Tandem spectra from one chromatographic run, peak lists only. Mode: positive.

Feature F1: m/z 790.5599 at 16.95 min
++++ [50-100%] at m/z 605.572.
+++ [15-50%] at m/z 441.128,506.377,508.279,747.453.
++ [4-15%] at m/z 219.128,443.348,463.678,509.585,534.414,731.499,732.319,745.578,772.779.

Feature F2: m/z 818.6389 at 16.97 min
++++ [50-100%] at m/z 478.420,772.636.
++ [4-15%] at m/z 184.130,295.000,371.273,465.407,469.496,471.367,775.415.

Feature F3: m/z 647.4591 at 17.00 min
++++ [50-100%] at m/z 441.201,591.320.
+++ [15-50%] at m/z 385.184.
++ [4-15%] at m/z 291.058,329.112,347.129,535.296,628.508.

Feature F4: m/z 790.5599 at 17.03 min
++++ [50-100%] at m/z 506.401,605.488.
+++ [15-50%] at m/z 441.243,508.179,747.403.
++ [4-15%] at m/z 338.671,526.238,534.407,649.520,683.856,744.679.

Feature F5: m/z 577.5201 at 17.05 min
++++ [50-100%] at m/z 265.171.
+++ [15-50%] at m/z 239.054,247.176,313.212,503.444.
++ [4-15%] at m/z 135.142,137.094,149.093,151.106,163.122,165.136,173.205,264.236,292.294,321.290,559.523,560.340.

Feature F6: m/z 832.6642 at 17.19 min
++++ [50-100%] at m/z 832.661.
+++ [15-50%] at m/z 773.414.
++ [4-15%] at m/z 649.619,652.651,670.532,814.683.
+ [0-4%] at m/z 653.635,671.557,815.697.

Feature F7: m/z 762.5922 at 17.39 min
++++ [50-100%] at m/z 183.951.
+++ [15-50%] at m/z 184.962.
++ [4-15%] at m/z 185.993.

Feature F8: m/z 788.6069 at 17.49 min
++++ [50-100%] at m/z 183.995.
+++ [15-50%] at m/z 185.015.
++ [4-15%] at m/z 186.081,730.437.

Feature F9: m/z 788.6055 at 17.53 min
++++ [50-100%] at m/z 183.983.
+++ [15-50%] at m/z 185.002.
++ [4-15%] at m/z 186.125,730.231.

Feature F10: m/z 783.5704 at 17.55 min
++++ [50-100%] at m/z 724.381.
++ [4-15%] at m/z 600.587,723.366.

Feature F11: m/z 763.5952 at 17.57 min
++++ [50-100%] at m/z 183.992.
+++ [15-50%] at m/z 185.022,186.077.
++ [4-15%] at m/z 187.148,283.316,284.339,311.375,619.477.

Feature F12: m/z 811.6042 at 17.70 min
++++ [50-100%] at m/z 184.008,630.483,631.394,649.584.
+++ [15-50%] at m/z 264.254,648.527.
++ [4-15%] at m/z 185.073,384.358,524.505,619.661,632.538,751.777,752.412.

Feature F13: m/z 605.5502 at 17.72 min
++++ [50-100%] at m/z 264.211,265.163.
+++ [15-50%] at m/z 586.427,587.498.
++ [4-15%] at m/z 247.183,267.187,282.269,321.311,340.340,341.347,531.571.

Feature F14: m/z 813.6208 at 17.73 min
++++ [50-100%] at m/z 184.092.
+++ [15-50%] at m/z 185.040,207.920,509.505,606.661,632.521,726.457.
++ [4-15%] at m/z 312.381,507.401,529.291,531.409,539.183,605.908,628.525,649.646,650.814,669.428,690.179,715.552,754.603,766.947,795.895.

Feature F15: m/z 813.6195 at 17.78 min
++++ [50-100%] at m/z 183.998.
+++ [15-50%] at m/z 185.060,207.934,533.348,632.593,633.759,650.456,715.501,726.453.
++ [4-15%] at m/z 509.280,524.495,606.595,631.465,649.403,669.426,671.409,795.643.

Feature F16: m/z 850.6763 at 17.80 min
++++ [50-100%] at m/z 782.450.
+++ [15-50%] at m/z 484.328,688.567.
++ [4-15%] at m/z 283.297,512.213,566.308,670.689,763.586,832.693.

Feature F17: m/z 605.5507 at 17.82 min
++++ [50-100%] at m/z 264.214,265.191.
+++ [15-50%] at m/z 586.445,587.549.
++ [4-15%] at m/z 247.261,267.171,282.229,293.247,321.250,340.296,341.255,531.544,575.490.

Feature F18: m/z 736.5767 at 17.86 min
++++ [50-100%] at m/z 183.980.
+++ [15-50%] at m/z 184.972.
++ [4-15%] at m/z 186.103.

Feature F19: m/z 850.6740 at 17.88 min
++++ [50-100%] at m/z 782.391,850.670.
+++ [15-50%] at m/z 484.301,688.714.
++ [4-15%] at m/z 485.388,566.277,670.611,763.553,832.660.
+ [0-4%] at m/z 283.350,512.390,833.686.

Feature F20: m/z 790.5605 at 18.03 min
++++ [50-100%] at m/z 533.388,646.410.
+++ [15-50%] at m/z 184.065,284.318,351.238,461.373,534.386,605.587,645.440.
++ [4-15%] at m/z 185.093,186.046,311.236,352.264,440.482,462.390,485.437,486.546,487.548,510.453,512.592,747.638,772.154.

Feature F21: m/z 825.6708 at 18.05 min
++++ [50-100%] at m/z 757.557.
+++ [15-50%] at m/z 644.501,645.639,766.444,783.592.
++ [4-15%] at m/z 283.238,349.129,782.868,787.141.

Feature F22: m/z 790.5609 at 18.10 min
++++ [50-100%] at m/z 533.362,534.252,645.544,646.505.
+++ [15-50%] at m/z 184.061,283.322,351.116,352.161,461.260,462.410,510.444,605.612.
++ [4-15%] at m/z 185.045,309.277,311.232,439.476,440.477,450.276,486.340,509.449,623.771,624.639.

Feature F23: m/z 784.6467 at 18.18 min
++++ [50-100%] at m/z 439.468,725.429.
+++ [15-50%] at m/z 183.948,283.220,724.400,767.654.
++ [4-15%] at m/z 201.141,311.315,511.450,601.376,623.636.

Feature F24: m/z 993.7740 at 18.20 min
++++ [50-100%] at m/z 674.461.
+++ [15-50%] at m/z 390.285,648.535,976.313,976.873.
++ [4-15%] at m/z 267.204,311.295,364.369.

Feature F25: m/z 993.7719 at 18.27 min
++++ [50-100%] at m/z 674.410.
+++ [15-50%] at m/z 390.272,648.410,976.644.
++ [4-15%] at m/z 267.145,311.270,364.224.

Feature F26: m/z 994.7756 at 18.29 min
++++ [50-100%] at m/z 674.440,675.453.
+++ [15-50%] at m/z 364.209,390.249,648.419,649.469,976.724,977.635.
++ [4-15%] at m/z 267.234,285.149,311.266,365.301,391.365.

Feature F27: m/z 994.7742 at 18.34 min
++++ [50-100%] at m/z 674.479,675.418.
+++ [15-50%] at m/z 364.257,390.279,648.459,649.469,976.576,977.660.
++ [4-15%] at m/z 267.217,293.296,311.277,391.332.

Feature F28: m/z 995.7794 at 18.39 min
++++ [50-100%] at m/z 675.427,676.468,978.548.
+++ [15-50%] at m/z 390.328,649.449,650.485,674.446.
++ [4-15%] at m/z 267.253,311.351,364.315,365.151,391.340,392.353,648.609,960.643.

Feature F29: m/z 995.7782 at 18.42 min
++++ [50-100%] at m/z 675.399,676.422,978.570.
+++ [15-50%] at m/z 391.401,649.419,650.463,674.392.
++ [4-15%] at m/z 268.248,269.260,286.276,293.244,311.334,312.334,364.255,365.355,366.346,390.449,392.256,648.443,870.750,960.844,977.784.

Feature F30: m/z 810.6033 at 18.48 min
++++ [50-100%] at m/z 630.509,751.391.
+++ [15-50%] at m/z 184.169,648.484.
++ [4-15%] at m/z 264.250,465.437,627.528.

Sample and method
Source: Mus musculus
MS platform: LTQ-FT Thermo Scientific
Study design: Lipid droplets were isolated from hepatocytes of mice that were fed normal chow, fasted, or fed a high-fat diet. Lipidomic profiles of triacylglycerols and phospholipids were compared to see how nutritional stress changes the lipid droplet lipidome.
Run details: genotype: wild type; treatment: fed high-fat diet; method: TG positive mode LC-MS, LTQ ion trap; material: hepatocyte lipid droplets
Title: MetaboLights MTBLS26 - GNPS Lipidomic analysis of lipid droplets from murine hepatocytes reveals distinct signatures for nutritional stress.
Keywords: murine
Accession: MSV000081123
